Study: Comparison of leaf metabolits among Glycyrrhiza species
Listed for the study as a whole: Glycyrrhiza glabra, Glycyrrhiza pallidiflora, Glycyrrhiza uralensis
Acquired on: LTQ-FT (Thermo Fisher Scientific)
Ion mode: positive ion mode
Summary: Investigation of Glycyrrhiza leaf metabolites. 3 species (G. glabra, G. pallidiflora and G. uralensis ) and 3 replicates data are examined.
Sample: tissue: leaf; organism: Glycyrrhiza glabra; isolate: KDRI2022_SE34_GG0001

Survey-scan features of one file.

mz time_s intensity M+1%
583.203 2113 7.1e5 25
548.198 2113 3.3e5 19
553.153 2113 2.8e5 27
587.304 2116 3.3e5 21
582.349 2116 2.1e5 35
519.114 2121 2.8e5 24
459.223 2123 2.6e5 19
610.250 2124 1.5e5 29
482.260 2130 1.2e6 23
487.215 2130 1.2e6 20
447.223 2130 2.6e5 24
482.244 2130 2.2e5 20
482.254 2130 1.8e5 17
487.199 2130 1.7e5 18
465.233 2131 8.1e5 27
527.116 2131 2.4e5 22
527.247 2133 9.8e5 25
522.291 2133 8.3e5 25
522.273 2133 1.5e5 15
527.228 2133 1.4e5 23
549.124 2135 9.5e5 34
549.104 2135 1.6e5 28
441.173 2136 1.6e5 -
645.274 2138 2.0e5 31
459.223 2138 1.9e5 18
648.223 2144 1.4e5 -
811.267 2147 2.4e5 34
828.293 2147 2.4e5 31
669.203 2152 2.1e6 43
669.173 2152 5.0e5 32
691.186 2152 3.2e5 27
751.246 2152 1.6e5 32
549.124 2155 3.0e5 31
376.038 2155 2.2e5 -
433.113 2157 1.6e5 17
634.243 2158 1.2e6 45
634.216 2158 2.5e5 38
1105.581 2159 1.6e5 71
835.231 2159 1.5e5 45
735.251 2159 1.4e5 39
926.367 2164 4.0e5 43
909.340 2164 2.8e5 43
931.322 2164 2.4e5 39
891.330 2164 1.8e5 44
811.267 2167 2.2e5 40
828.294 2167 2.0e5 45
482.202 2169 2.0e5 -
751.246 2169 1.6e5 49
837.246 2171 1.4e5 45
1058.409 2175 1.8e5 43
527.247 2177 1.8e6 22
487.254 2177 1.0e6 23
522.291 2177 9.2e5 25
505.265 2177 5.8e5 31
527.228 2177 2.6e5 20
1031.505 2177 2.2e5 56
1026.549 2177 2.2e5 -
522.273 2177 1.6e5 20
376.038 2181 2.5e5 22
235.181 2181 1.5e5 -
755.205 2183 3.5e6 43
755.166 2183 8.8e5 34
662.239 2183 8.6e5 28
755.190 2183 6.8e5 35
777.186 2183 2.5e5 44
377.592 2183 1.9e5 34
377.602 2183 1.7e5 39
634.243 2186 1.5e5 51
527.247 2191 6.0e5 23
487.254 2191 4.2e5 18
505.265 2191 3.8e5 29
837.246 2191 1.9e5 31
522.291 2191 1.5e5 -
854.273 2191 1.5e5 52
531.114 2197 3.4e5 37
973.502 2201 5.6e5 53
518.136 2206 2.7e5 20
732.317 2206 2.5e5 55
837.246 2206 1.5e5 36
547.145 2208 4.2e5 28
842.309 2209 4.9e5 40
825.283 2209 4.0e5 35
847.265 2209 2.2e5 53
842.292 2209 1.9e5 31
842.263 2209 1.4e5 44
517.134 2210 1.8e6 35
517.117 2210 3.7e5 27
639.193 2213 2.9e5 20
417.118 2213 2.3e5 19
702.306 2220 7.4e5 28
483.221 2220 6.5e5 26
461.239 2220 5.8e5 22
959.524 2220 4.3e5 50
478.265 2220 4.1e5 24
702.273 2220 1.5e5 25
376.038 2223 2.1e5 23
676.218 2223 1.8e5 50
841.423 2225 1.5e5 46
943.492 2228 2.4e5 49
957.508 2234 4.7e5 55
